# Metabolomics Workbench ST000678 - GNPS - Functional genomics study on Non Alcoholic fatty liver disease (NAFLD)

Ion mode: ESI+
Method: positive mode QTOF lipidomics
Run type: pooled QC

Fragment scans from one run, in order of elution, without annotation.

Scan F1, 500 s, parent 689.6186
57.0755[2%]
109.1061[2%]
133.1042[3%]
183.1068[3%]
203.1782[2%]
217.1984[7%]
240.1721[3%]
289.2481[5%]
295.2366[5%]
296.2455[9%]
313.2513[15%]
313.2699[2%]
314.2582[15%]
317.2876[5%]
339.2899[29%]
340.2928[4%]
341.3073[100%]
342.3077[97%]
360.3226[3%]
365.3029[8%]
366.3082[8%]
387.2865[9%]
387.3067[2%]
388.2904[20%]
391.3244[14%]
654.5508[51%]
654.5822[11%]
655.5669[28%]
671.5656[3%]
672.4329[3%]
672.5652[78%]
672.6077[3%]
673.5483[3%]
673.5753[27%]
673.6086[9%]
687.3986[4%]

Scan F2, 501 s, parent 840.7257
184.0724[4%]
264.2675[3%]
265.2668[4%]
292.3001[7%]
293.3042[6%]
294.3064[3%]
641.6535[3%]
642.6304[3%]
642.6539[6%]
655.5795[4%]
656.6207[3%]
657.6396[19%]
658.6530[3%]
659.6458[9%]
660.6573[30%]
677.6548[3%]
678.6616[5%]
699.6420[4%]
780.6277[7%]
781.6239[58%]
822.7013[100%]
838.0242[3%]

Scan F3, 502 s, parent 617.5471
95.0840[1%]
135.1170[1%]
250.2530[4%]
251.2572[3%]
262.2512[4%]
263.2569[2%]
313.2660[2%]
313.2774[1%]
314.2757[4%]
315.2787[6%]
316.2822[4%]
341.3023[2%]
342.3051[5%]
343.3115[8%]
344.3168[4%]
580.5250[1%]
581.5280[2%]
581.5615[1%]
582.5427[26%]
587.6000[1%]
598.5948[1%]
599.5944[12%]
599.6398[1%]
600.5510[1%]
615.5906[1%]
617.5502[100%]

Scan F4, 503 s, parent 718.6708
59.0638[14%]
71.0621[5%]
72.0813[3%]
88.1096[3%]
161.1307[3%]
184.0695[23%]
285.2510[4%]
312.2475[5%]
318.2959[3%]
338.2620[4%]
339.2884[12%]
339.3102[3%]
340.2924[11%]
340.3145[3%]
341.3077[8%]
418.3417[11%]
423.3717[5%]
446.3723[8%]
577.5191[97%]
603.5161[13%]
603.5387[21%]
603.5735[4%]
632.6190[4%]
642.6088[4%]
683.5770[32%]
683.6021[13%]
683.6216[7%]
683.6454[5%]
701.4816[9%]
701.5961[100%]

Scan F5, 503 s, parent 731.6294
59.0620[13%]
69.0464[1%]
184.0726[7%]
309.2357[1%]
330.2242[1%]
331.2130[1%]
331.2368[1%]
342.3046[3%]
404.3065[1%]
404.3268[1%]
590.5797[2%]
612.6053[2%]
630.6025[5%]
630.6332[3%]
671.4539[1%]
671.5150[5%]
671.5292[1%]
671.5572[6%]
685.5068[1%]
713.5477[1%]
714.5980[1%]
731.6207[100%]

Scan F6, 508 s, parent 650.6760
253.2708[2%]
264.2678[19%]
265.2715[25%]
266.2744[10%]
282.2782[3%]
283.2811[4%]
602.6098[4%]
614.6144[14%]
630.6124[4%]
631.6188[2%]
632.6230[100%]

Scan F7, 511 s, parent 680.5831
59.0626[5%]
237.2205[1%]
265.2532[2%]
286.2609[2%]
303.2668[2%]
304.2730[3%]
305.2736[1%]
341.3048[6%]
342.3078[11%]
343.3103[6%]
355.2880[1%]
356.3239[2%]
377.3069[4%]
378.3102[9%]
379.3129[5%]
381.3003[40%]
383.3167[2%]
407.3174[1%]
409.3312[33%]
439.2048[3%]
495.2667[12%]
551.3293[12%]
575.5022[27%]
603.5361[6%]
607.3916[18%]
645.5713[20%]
663.4541[60%]
663.5809[14%]
680.5903[100%]

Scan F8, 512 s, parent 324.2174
84.0827[4%]
86.0990[7%]
88.1169[1%]
102.1280[2%]
131.0642[3%]
131.0755[3%]
149.0234[63%]
155.1108[2%]
205.0834[22%]
205.0988[3%]
223.1056[5%]
279.1570[41%]
282.1545[4%]
282.1723[2%]
289.1606[4%]
307.1592[4%]
307.2598[8%]
324.2132[100%]

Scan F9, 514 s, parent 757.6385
59.0624[4%]
146.9779[1%]
147.0657[2%]
184.0694[2%]
221.0868[3%]
242.1816[1%]
281.0507[23%]
313.2608[2%]
326.9573[2%]
341.0187[12%]
355.0668[7%]
355.0841[1%]
367.2494[3%]
382.3211[1%]
415.0286[6%]
415.0519[2%]
429.0836[12%]
429.1105[1%]
494.4161[4%]
496.4377[2%]
503.1042[19%]
523.4739[8%]
524.4734[16%]
616.5455[4%]
656.6309[6%]
672.5677[22%]
672.6187[3%]
675.5010[1%]
675.5303[1%]
675.5593[2%]
695.5259[2%]
697.5487[1%]
722.6340[3%]
740.6034[1%]
740.6407[3%]
757.6371[100%]

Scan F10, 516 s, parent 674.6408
262.2520[8%]
264.2695[1%]
280.2617[1%]
290.2846[11%]
638.6194[7%]
656.6334[70%]
674.6345[100%]

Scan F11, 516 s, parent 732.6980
59.0625[7%]
71.0599[1%]
184.0725[26%]
245.2192[1%]
247.2146[1%]
385.3468[2%]
387.3651[2%]
409.3228[1%]
423.3561[1%]
547.3375[3%]
591.5445[3%]
591.5972[4%]
631.6096[2%]
631.6378[2%]
632.6199[3%]
656.6588[4%]
672.6081[2%]
674.6170[2%]
697.6008[3%]
697.6296[1%]
715.5686[2%]
715.6139[3%]
732.6921[100%]

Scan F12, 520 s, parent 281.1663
121.0286[4%]
122.0316[4%]
123.0323[2%]
149.0225[61%]
150.0263[82%]
151.0284[100%]
205.0876[3%]
206.0899[10%]
207.0902[23%]
239.1502[3%]
281.1644[27%]

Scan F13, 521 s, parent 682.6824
59.0627[9%]
264.2687[2%]
339.2982[2%]
340.2953[6%]
341.3005[4%]
342.3090[2%]
353.3059[1%]
355.3117[3%]
356.3273[2%]
368.3229[2%]
369.3280[2%]
381.3353[3%]
382.3436[6%]
383.3078[2%]
383.3333[7%]
394.3441[2%]
395.3544[2%]
398.3590[2%]
409.3421[2%]
465.4059[2%]
496.2680[7%]
497.2693[7%]
552.3320[5%]
553.3383[8%]
608.3966[4%]
609.3951[16%]
619.6221[13%]
637.6306[5%]
646.5842[1%]
647.5868[54%]
664.4625[2%]
665.4603[73%]
665.5888[13%]
682.6765[100%]

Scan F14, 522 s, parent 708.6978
59.0633[7%]
88.1128[1%]
317.1224[1%]
340.2944[1%]
409.3240[1%]
410.3336[1%]
411.3317[1%]
430.2377[1%]
439.3717[1%]
495.2724[2%]
551.3204[2%]
602.5288[1%]
603.5208[1%]
607.3866[3%]
607.4218[1%]
632.6097[1%]
645.6414[1%]
650.6385[1%]
650.6619[1%]
663.4532[8%]
673.5887[1%]
691.4816[2%]
691.6083[1%]
706.4036[1%]
706.4409[1%]
708.6927[100%]

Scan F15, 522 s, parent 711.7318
59.0618[14%]
88.1133[20%]
383.3364[9%]
595.4612[2%]
606.6111[4%]
620.6448[6%]
624.6154[3%]
624.6346[9%]
638.6135[5%]
666.4639[3%]
709.2828[5%]
711.7302[100%]

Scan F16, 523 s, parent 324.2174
57.0740[2%]
84.0802[2%]
88.1109[2%]
127.0876[3%]
149.0232[68%]
173.1194[3%]
201.0540[3%]
205.0882[36%]
223.1009[3%]
240.1367[4%]
279.1566[46%]
281.1551[4%]
282.1768[4%]
282.9792[6%]
324.2208[100%]

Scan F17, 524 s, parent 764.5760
59.0648[1%]
88.1134[3%]
102.1285[8%]
413.2743[1%]
414.2772[1%]
551.3120[1%]
551.3351[1%]
579.5378[6%]
623.5020[4%]
663.4547[2%]
676.6559[1%]
677.6539[1%]
698.5688[1%]
723.6083[2%]
729.5643[2%]
764.5717[100%]

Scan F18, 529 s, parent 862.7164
311.2555[1%]
519.4507[1%]
521.4489[1%]
539.4573[1%]
545.4579[4%]
547.4720[7%]
549.4920[1%]
561.4382[1%]
562.4598[1%]
563.4940[1%]
573.4862[11%]
574.4958[1%]
575.4993[7%]
577.5106[1%]
590.4967[1%]
591.4860[1%]
601.5218[2%]
603.5377[2%]
729.6088[1%]
809.7070[2%]
827.7086[23%]
845.7232[5%]
845.7662[1%]
862.7206[100%]

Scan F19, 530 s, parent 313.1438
57.0752[3%]
85.1049[3%]
91.0542[72%]
121.0322[4%]
123.1195[5%]
149.0235[100%]
149.1304[2%]
205.0841[23%]
211.1181[3%]
254.1472[3%]
257.2426[12%]
296.1954[7%]
313.1460[47%]

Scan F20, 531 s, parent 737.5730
59.0628[1%]
88.1124[17%]
178.9978[1%]
264.2693[1%]
431.2830[1%]
455.3140[1%]
579.5283[1%]
614.6199[2%]
632.6335[13%]
632.6791[1%]
638.6407[1%]
650.6422[7%]
684.5644[1%]
702.5695[2%]
702.6025[1%]
702.6294[1%]
720.5159[2%]
720.5760[1%]
737.5702[100%]

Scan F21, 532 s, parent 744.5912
149.1324[2%]
197.0798[30%]
237.1116[3%]
339.2895[32%]
353.3212[2%]
365.3063[3%]
367.3186[3%]
371.3302[8%]
445.3664[27%]
603.5345[19%]
695.5359[2%]
709.6111[80%]
727.5571[13%]
727.6207[100%]

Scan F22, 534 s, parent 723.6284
59.0623[7%]
74.0978[21%]
88.1136[4%]
109.0991[5%]
135.1221[5%]
149.1308[8%]
159.1179[6%]
187.1440[4%]
216.1789[4%]
264.2734[24%]
284.2461[5%]
407.3703[9%]
408.3717[14%]
423.3499[11%]
424.3705[7%]
425.3776[8%]
426.3814[17%]
495.2559[14%]
551.3289[8%]
580.3659[5%]
607.3842[6%]
607.3976[7%]
608.5885[4%]
614.6185[15%]
632.6357[98%]
636.6328[4%]
650.6214[6%]
650.6508[31%]
660.6370[6%]
660.6743[7%]
663.4514[100%]
678.6649[9%]
688.6165[9%]
706.4886[22%]
706.5138[50%]
706.6226[27%]

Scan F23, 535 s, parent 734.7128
59.0629[5%]
184.0710[4%]
356.9701[1%]
368.3311[1%]
409.3340[1%]
435.3310[1%]
437.3564[1%]
463.3775[3%]
491.4102[3%]
517.4268[1%]
519.4337[1%]
519.4500[1%]
547.4729[2%]
573.4975[1%]
601.4987[1%]
615.6180[2%]
633.6315[8%]
635.6422[1%]
658.6482[2%]
658.6749[1%]
674.6466[1%]
699.5977[1%]
699.6215[1%]
717.6227[2%]
732.3420[2%]
734.7097[100%]

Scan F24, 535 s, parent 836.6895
313.2756[3%]
519.4367[24%]
521.4533[11%]
535.4391[3%]
536.4442[7%]
537.4501[32%]
545.4615[12%]
547.4709[85%]
548.4752[2%]
549.4874[100%]
563.4630[17%]
564.4733[5%]
565.4813[24%]
573.4882[14%]
575.5031[40%]
576.5009[3%]
577.5177[12%]
591.4935[14%]
603.5356[10%]
605.5370[3%]
651.5281[3%]
672.6251[7%]
759.5842[3%]
776.5859[3%]
777.5963[2%]
783.6851[11%]
799.1287[2%]
801.6978[80%]
819.7085[23%]

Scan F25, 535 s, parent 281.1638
121.0300[4%]
122.0317[4%]
123.0353[3%]
149.0226[66%]
150.0262[76%]
151.0280[100%]
205.0862[5%]
206.0884[9%]
207.0912[17%]
281.1646[25%]

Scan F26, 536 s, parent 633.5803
252.2674[10%]
253.2718[7%]
264.2683[100%]
265.2715[75%]
282.2766[17%]
283.2831[11%]
368.3883[2%]
369.3908[4%]
603.6271[11%]
615.6232[46%]
631.6136[4%]

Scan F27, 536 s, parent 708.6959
59.0633[6%]
265.2530[3%]
409.3305[100%]
437.3615[3%]
603.5331[58%]
632.6296[2%]
691.5901[3%]

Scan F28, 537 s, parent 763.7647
59.0628[22%]
88.1132[16%]
101.1065[5%]
184.0728[13%]
409.3366[2%]
447.3235[11%]
447.3384[4%]
578.4982[3%]
578.5278[10%]
578.5525[3%]
658.6453[12%]
658.6671[8%]
672.6182[3%]
676.6691[8%]
728.6287[5%]
746.7109[2%]
763.7609[100%]

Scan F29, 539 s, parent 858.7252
184.0730[3%]
339.2881[1%]
369.3501[1%]
535.4283[1%]
547.4623[1%]
547.4899[1%]
559.4388[5%]
561.4504[2%]
561.4646[1%]
563.4550[1%]
571.4702[1%]
573.4896[2%]
575.5057[10%]
577.5185[2%]
585.4429[1%]
587.4684[4%]
589.4838[2%]
591.5184[1%]
599.5069[1%]
601.5074[1%]
601.5299[1%]
603.5338[2%]
615.5256[1%]
717.6678[2%]
717.6995[1%]
763.5172[2%]
771.4889[1%]
775.5508[3%]
793.5287[1%]
793.5748[1%]
798.5606[1%]
823.5942[1%]
823.6625[2%]
823.7009[3%]
841.6871[7%]
858.7189[100%]

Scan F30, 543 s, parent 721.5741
339.2888[4%]
340.2943[3%]
341.3060[4%]
342.3093[3%]
396.3578[3%]
397.2798[5%]
419.3510[3%]
420.3548[5%]
421.3712[3%]
422.3682[3%]
424.3867[3%]
450.3958[2%]
686.6160[100%]
704.6295[15%]
721.5800[35%]

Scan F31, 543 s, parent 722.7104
59.0626[4%]
163.1469[2%]
217.1939[2%]
245.1902[4%]
341.2869[2%]
423.3519[100%]
451.3770[5%]
575.4993[3%]
589.5206[2%]
603.5344[42%]
646.6493[2%]
687.6172[39%]
705.4967[2%]
705.6288[11%]

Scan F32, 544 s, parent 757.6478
59.0630[4%]
184.0700[1%]
341.0236[1%]
457.3377[1%]
503.1053[2%]
604.5566[3%]
616.5370[3%]
654.6729[1%]
675.6357[12%]
675.6705[2%]
699.5875[1%]
757.6426[100%]

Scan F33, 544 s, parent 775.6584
59.0632[66%]
184.0717[60%]
369.1285[9%]
407.3733[10%]
674.5980[19%]
674.6367[100%]
674.6588[74%]
690.6072[45%]
715.4478[22%]
715.4671[68%]
757.7101[27%]

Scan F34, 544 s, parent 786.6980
88.1127[9%]
184.0728[82%]
506.4705[3%]
522.3408[4%]
645.6308[3%]
726.5672[4%]
726.5992[4%]
786.6913[100%]

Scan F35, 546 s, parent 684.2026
147.0672[2%]
183.1770[3%]
207.0224[1%]
211.2090[2%]
221.0877[2%]
341.0191[19%]
355.0642[11%]
355.0824[2%]
383.3205[3%]
400.9901[2%]
411.3443[15%]
429.0919[25%]
439.3832[33%]
467.4105[59%]
495.4449[19%]
523.4749[10%]
563.0645[5%]
648.5923[5%]
649.5992[9%]
666.4553[3%]
667.4595[6%]
682.4733[2%]
684.2047[100%]

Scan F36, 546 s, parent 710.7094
59.0622[10%]
88.1127[3%]
325.2760[6%]
326.2755[4%]
339.2883[6%]
340.2920[6%]
368.3469[3%]
409.3565[3%]
410.3601[6%]
411.3502[27%]
423.3580[7%]
437.3564[3%]
437.3808[3%]
438.4038[3%]
439.3761[45%]
465.3941[42%]
467.4089[20%]
479.4152[5%]
491.8374[2%]
493.4247[100%]
507.4460[4%]
521.4560[52%]
549.4953[8%]
591.5242[5%]
591.5659[3%]
605.5541[5%]
622.6432[3%]
647.6656[3%]
665.4625[4%]
675.6185[62%]
693.5920[7%]
693.6329[6%]

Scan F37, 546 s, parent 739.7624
59.0618[16%]
88.1121[37%]
449.3174[4%]
457.3289[7%]
522.5325[4%]
581.5333[6%]
634.6437[13%]
652.6567[27%]
686.5648[4%]
704.5613[13%]
704.6559[10%]
722.5956[8%]
722.6846[16%]
737.2227[4%]
739.7537[100%]

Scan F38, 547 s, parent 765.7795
59.0641[12%]
88.1131[9%]
102.1283[43%]
483.3587[12%]
491.4051[9%]
580.5234[10%]
624.5200[11%]
664.6693[6%]
677.5560[9%]
678.6470[5%]
705.5938[5%]
748.6888[5%]
763.2021[9%]
765.7749[100%]

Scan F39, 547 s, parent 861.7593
223.1684[8%]
231.1737[4%]
259.2037[4%]
340.2890[5%]
535.4390[4%]
536.4436[6%]
537.4543[9%]
538.4545[14%]
547.4701[5%]
549.4897[8%]
550.4944[22%]
561.4526[58%]
562.4552[100%]
563.4677[17%]
564.4691[27%]
573.4874[13%]
574.4901[21%]
575.5029[28%]
576.5089[40%]
577.5118[17%]
578.5213[42%]
588.4727[11%]
589.4905[15%]
590.4881[30%]
591.4959[22%]
592.5020[53%]
601.5153[11%]
602.5212[28%]
603.5314[34%]
604.5335[85%]
630.5586[4%]
808.6985[5%]
826.6995[94%]
843.7300[7%]
844.7099[53%]
858.9734[4%]

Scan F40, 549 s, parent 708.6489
311.2594[5%]
325.2732[6%]
339.2888[9%]
367.3312[2%]
407.3647[2%]
408.3699[3%]
409.3431[4%]
409.3668[7%]
423.3857[10%]
425.3794[4%]
426.3768[6%]
437.3989[8%]
663.4494[3%]
673.6116[93%]
691.6199[6%]
708.6409[100%]
